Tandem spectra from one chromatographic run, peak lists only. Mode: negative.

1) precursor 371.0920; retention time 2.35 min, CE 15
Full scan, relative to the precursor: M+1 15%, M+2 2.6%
ProductMz,Height
85.029,0.213
95.016,0.051
113.025,0.214
119.049,0.042
121.031,0.105
123.012,0.088
124.007,0.044
135.047,0.080
136.052,0.273
151.077,0.049
162.033,0.072
167.033,0.068
173.049,0.045
181.046,0.044
184.867,0.069
195.065,1.000
196.066,0.099
199.095,0.042
211.995,0.062
291.083,0.092
291.127,0.043
328.056,0.046

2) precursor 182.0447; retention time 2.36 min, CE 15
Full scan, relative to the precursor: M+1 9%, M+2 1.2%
ProductMz,Height
81.035,0.465
137.025,0.674
166.866,1.000

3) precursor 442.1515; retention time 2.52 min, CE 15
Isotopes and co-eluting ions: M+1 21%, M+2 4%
ProductMz,Height
73.032,0.355
118.935,0.326
119.051,0.296
127.051,0.797
145.061,0.875
162.055,1.000
191.071,0.398
219.028,0.355
219.061,0.659
241.117,0.747
243.029,0.420
247.099,0.427
248.089,0.471
264.977,0.449
265.104,0.602
266.104,0.406
267.070,0.398
273.998,0.753
283.098,0.312
303.196,0.362
373.994,0.297
384.193,0.384

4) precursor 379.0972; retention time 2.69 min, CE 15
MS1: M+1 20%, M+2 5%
ProductMz,Height
99.009,0.016
113.024,0.046
116.925,0.019
119.049,0.021
146.036,0.033
147.047,0.021
159.045,0.085
160.053,0.321
161.057,0.099
173.025,0.026
178.050,0.017
188.046,0.379
189.050,0.058
195.070,0.022
202.064,0.021
203.070,1.000
204.073,0.124
205.049,0.025
205.080,0.019
271.108,0.023
337.117,0.019
363.073,0.020

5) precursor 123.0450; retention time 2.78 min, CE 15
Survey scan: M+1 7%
ProductMz,Height
122.264,0.089
123.044,1.000

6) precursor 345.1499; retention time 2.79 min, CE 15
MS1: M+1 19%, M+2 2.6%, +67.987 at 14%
ProductMz,Height
126.100,0.422
128.038,0.482
131.896,0.446
136.073,0.325
138.064,0.313
143.069,0.446
149.019,0.374
150.029,0.313
161.061,0.518
169.028,0.566
171.100,1.000
173.115,0.470
176.115,0.494
188.085,0.361
189.019,0.380
214.858,0.385
215.108,0.337
237.929,0.497
238.946,0.639
268.098,0.374
276.076,0.470
345.155,0.337

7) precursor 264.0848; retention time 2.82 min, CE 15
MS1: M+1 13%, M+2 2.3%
ProductMz,Height
102.056,0.863
103.059,0.127
127.051,0.173
128.035,0.812
128.043,0.104
129.039,0.129
145.060,0.291
146.046,1.000
147.045,0.106
155.108,0.151
169.065,0.561
170.069,0.136
171.004,0.097
175.110,0.118
177.094,0.103
181.050,0.103
187.053,0.115
187.076,0.147
191.069,0.109
197.061,0.115
219.098,0.188
247.093,0.194

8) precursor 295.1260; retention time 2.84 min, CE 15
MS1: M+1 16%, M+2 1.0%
ProductMz,Height
134.895,0.135
146.036,0.135
150.051,0.270
160.053,0.221
172.051,0.141
173.059,0.675
174.063,0.104
178.952,0.135
181.020,0.209
185.027,0.141
190.979,0.104
193.005,0.117
200.044,0.215
200.057,0.386
202.025,0.963
211.058,0.245
215.081,0.515
217.050,1.000
219.057,0.160
219.064,0.141
253.052,0.147
278.995,0.110

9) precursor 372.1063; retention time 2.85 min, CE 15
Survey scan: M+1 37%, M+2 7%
ProductMz,Height
78.959,0.586
107.052,0.828
123.009,0.391
135.045,0.241
152.000,0.362
181.010,0.552
187.004,0.448
197.069,0.345
197.080,0.293
199.035,0.259
212.150,0.466
276.973,0.707
287.068,0.500
291.899,0.483
293.154,1.000
313.102,0.293

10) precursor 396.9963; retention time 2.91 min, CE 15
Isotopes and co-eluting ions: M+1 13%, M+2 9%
ProductMz,Height
79.958,0.037
80.965,0.014
107.050,0.344
108.053,0.029
187.006,1.000
188.009,0.084
189.002,0.043

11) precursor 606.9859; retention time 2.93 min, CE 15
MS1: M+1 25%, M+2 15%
ProductMz,Height
79.958,0.017
107.050,0.119
108.053,0.013
187.006,1.000
188.008,0.076
189.002,0.046
396.997,0.244
397.999,0.029
398.990,0.013

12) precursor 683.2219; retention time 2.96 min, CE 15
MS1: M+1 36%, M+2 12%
ProductMz,Height
79.957,0.025
107.050,0.117
187.006,1.000
188.009,0.070
189.001,0.036

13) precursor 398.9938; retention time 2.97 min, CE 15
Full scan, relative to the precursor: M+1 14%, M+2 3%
ProductMz,Height
59.901,0.015
75.008,0.015
79.959,0.024
80.934,0.014
81.953,0.025
81.961,0.012
82.960,0.016
107.050,0.439
107.103,0.013
108.054,0.105
109.053,0.012
159.080,0.015
187.006,1.000
188.008,0.502
189.001,0.411
190.005,0.040
190.012,0.020
220.061,0.011
223.131,0.027
275.083,0.012
275.091,0.016
398.999,0.036

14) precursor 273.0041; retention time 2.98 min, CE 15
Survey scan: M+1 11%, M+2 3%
ProductMz,Height
93.036,0.016
121.029,0.057
122.036,0.034
123.044,0.049
147.044,0.014
149.024,0.048
175.039,0.044
191.032,0.011
193.049,1.000
194.052,0.100
195.055,0.019
273.006,0.010

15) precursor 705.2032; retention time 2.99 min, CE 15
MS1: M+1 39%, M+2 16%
ProductMz,Height
79.957,0.014
107.050,0.109
108.054,0.017
187.006,1.000
188.008,0.128
189.001,0.057
314.917,0.011
319.187,0.080
340.105,0.013
385.012,0.051
396.996,0.025
517.201,0.016
523.108,0.010
529.176,0.088
530.176,0.018
531.173,0.022
606.992,0.011
705.204,0.243

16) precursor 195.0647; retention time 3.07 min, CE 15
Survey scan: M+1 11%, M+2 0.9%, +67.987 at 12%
ProductMz,Height
109.028,0.861
138.926,0.720
167.058,1.000

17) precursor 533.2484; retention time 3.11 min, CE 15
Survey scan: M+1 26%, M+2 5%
ProductMz,Height
127.051,0.122
145.060,0.689
146.063,0.179
164.050,0.144
179.058,0.115
189.980,0.131
203.060,0.208
203.068,0.163
203.102,0.125
221.079,0.125
255.133,1.000
256.134,0.167
287.022,0.167
289.074,0.100
329.012,0.112
334.946,0.109
361.022,0.103
400.058,0.125
401.127,0.256
401.138,0.181
463.220,0.131
533.254,0.164

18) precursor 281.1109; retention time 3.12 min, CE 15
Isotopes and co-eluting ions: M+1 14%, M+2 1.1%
ProductMz,Height
78.959,0.097
135.047,0.152
139.073,0.110
146.026,0.223
146.064,0.139
157.065,0.084
159.046,0.188
160.048,0.185
160.053,0.915
161.025,0.095
173.027,0.098
174.053,0.130
184.028,0.082
186.042,0.251
188.044,0.229
188.048,0.205
189.050,0.260
201.062,0.701
202.070,0.136
203.069,1.000
223.134,0.084
235.027,0.106

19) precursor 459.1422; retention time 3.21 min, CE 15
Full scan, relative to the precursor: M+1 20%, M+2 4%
ProductMz,Height
85.029,0.151
97.029,0.151
113.025,0.164
173.059,0.184
186.928,0.164
190.980,0.135
197.007,0.171
203.029,0.135
215.069,0.201
216.117,0.312
242.003,0.122
256.094,0.151
282.111,0.164
283.055,0.845
283.082,0.188
283.115,0.230
285.107,1.000
286.106,0.187
292.041,0.125
348.108,0.155
398.083,0.141
399.939,0.247

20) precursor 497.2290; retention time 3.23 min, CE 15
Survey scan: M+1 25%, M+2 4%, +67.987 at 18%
ProductMz,Height
72.995,0.014
85.030,0.035
99.007,0.040
113.025,0.122
114.032,0.013
193.035,0.024
217.049,0.014
220.206,0.017
233.078,0.013
255.159,0.026
257.112,0.016
277.215,0.014
310.103,0.013
321.202,1.000
322.206,0.236
323.210,0.022
359.083,0.017
363.064,0.016
369.198,0.018
371.008,0.015
464.115,0.015
497.230,0.138

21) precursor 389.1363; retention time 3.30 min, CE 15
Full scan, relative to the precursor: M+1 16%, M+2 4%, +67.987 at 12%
ProductMz,Height
74.874,0.025
75.008,0.033
85.030,0.033
113.023,0.084
113.098,0.031
151.112,0.022
157.015,0.024
171.081,0.027
172.040,0.030
172.986,0.029
175.076,0.020
201.055,0.037
202.061,0.055
217.050,0.058
217.084,0.165
229.048,0.021
247.068,0.028
261.131,0.025
321.151,1.000
322.155,0.142
323.159,0.026
345.126,0.020

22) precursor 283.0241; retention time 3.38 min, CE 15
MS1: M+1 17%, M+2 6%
ProductMz,Height
119.043,0.032
143.048,0.047
145.029,0.027
146.034,0.061
147.042,0.040
147.047,0.054
148.053,0.030
149.906,0.073
159.033,0.032
159.044,0.208
160.051,0.668
161.055,0.030
161.060,0.032
185.056,0.031
188.047,0.671
189.053,0.056
199.098,0.061
203.069,1.000
204.070,0.033
204.075,0.090
205.083,0.172
250.960,0.037

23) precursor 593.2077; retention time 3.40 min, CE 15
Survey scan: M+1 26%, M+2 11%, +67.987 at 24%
ProductMz,Height
87.956,0.125
112.936,0.097
113.025,0.325
157.085,0.175
236.084,0.150
242.090,0.156
300.817,0.128
302.070,0.097
328.032,0.106
345.969,0.109
349.196,1.000
363.954,0.106
365.814,0.122
366.046,0.100
367.981,0.106
391.838,0.094
417.183,0.144
418.078,0.100
497.927,0.091
529.109,0.112
551.152,0.100
593.200,0.245

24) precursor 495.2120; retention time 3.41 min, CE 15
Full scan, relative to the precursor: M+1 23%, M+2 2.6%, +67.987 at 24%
ProductMz,Height
68.888,0.374
85.029,0.567
113.026,0.303
118.943,0.449
128.049,0.477
151.048,0.477
154.994,0.312
162.067,0.504
188.142,0.422
195.035,0.358
244.881,0.422
267.131,0.349
294.090,0.376
317.942,0.449
319.137,0.367
319.185,0.899
320.187,1.000
346.029,0.312
363.160,0.523
431.113,0.312
441.161,0.395
459.994,0.358

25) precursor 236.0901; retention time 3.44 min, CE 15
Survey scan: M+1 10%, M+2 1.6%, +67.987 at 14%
ProductMz,Height
130.037,0.500
138.985,0.800
139.993,1.000
145.932,0.350
149.096,0.625
197.119,0.575
220.852,0.475

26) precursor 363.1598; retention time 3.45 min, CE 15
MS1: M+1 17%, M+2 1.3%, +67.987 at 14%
ProductMz,Height
109.028,0.335
113.023,0.216
114.057,0.256
131.052,0.165
136.084,0.193
162.027,0.165
163.040,0.243
165.052,0.193
178.058,0.243
187.132,0.483
197.018,0.164
197.026,0.168
213.077,0.165
216.036,0.211
227.069,0.243
228.147,0.206
241.044,0.266
257.045,0.220
295.010,0.275
319.150,0.188
319.187,0.193
363.158,1.000

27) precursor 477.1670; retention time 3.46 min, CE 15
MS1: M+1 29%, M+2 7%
ProductMz,Height
113.022,0.067
133.015,0.060
135.045,0.089
137.022,0.066
147.044,0.069
154.993,0.064
165.052,0.083
191.062,0.114
191.067,0.115
217.047,0.098
232.058,0.066
253.015,0.062
261.106,0.229
301.069,0.108
301.139,0.149
302.105,0.110
302.144,0.060
305.097,1.000
325.127,0.069
327.810,0.069
341.015,0.057
383.125,0.069

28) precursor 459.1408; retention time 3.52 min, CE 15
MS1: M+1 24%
ProductMz,Height
85.029,0.166
89.022,0.155
138.949,0.126
145.054,0.367
175.023,0.133
191.983,0.122
192.992,0.194
195.139,0.187
203.031,0.158
203.047,0.122
209.995,0.284
214.020,0.140
217.047,0.142
239.127,1.000
240.129,0.162
270.860,0.144
283.118,0.259
285.100,0.216
345.074,0.166
346.968,0.176
349.090,0.133
353.977,0.263

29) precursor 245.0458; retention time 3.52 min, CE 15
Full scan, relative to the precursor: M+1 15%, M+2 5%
ProductMz,Height
76.873,0.013
99.047,0.013
104.026,0.014
119.088,0.014
121.028,0.094
122.032,0.014
122.037,0.086
123.041,0.054
132.055,0.020
145.026,0.014
147.081,0.028
150.031,0.014
165.091,1.000
166.060,0.036
166.095,0.153
166.866,0.015
167.070,0.016
167.095,0.018
173.061,0.026
176.046,0.016
208.864,0.028
245.048,0.164

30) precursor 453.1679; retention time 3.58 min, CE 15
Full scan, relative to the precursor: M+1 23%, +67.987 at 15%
ProductMz,Height
96.958,0.258
114.052,0.227
119.035,0.219
135.048,0.281
139.000,0.234
187.004,0.227
193.034,0.641
194.976,0.266
209.874,0.247
221.200,0.297
224.032,0.289
226.016,1.000
233.156,0.969
237.257,0.305
277.142,0.438
278.145,0.250
279.083,0.266
290.105,0.461
385.182,0.602
386.183,0.258
411.125,0.250
453.167,0.555

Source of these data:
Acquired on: Waters SYNAPT G2-S
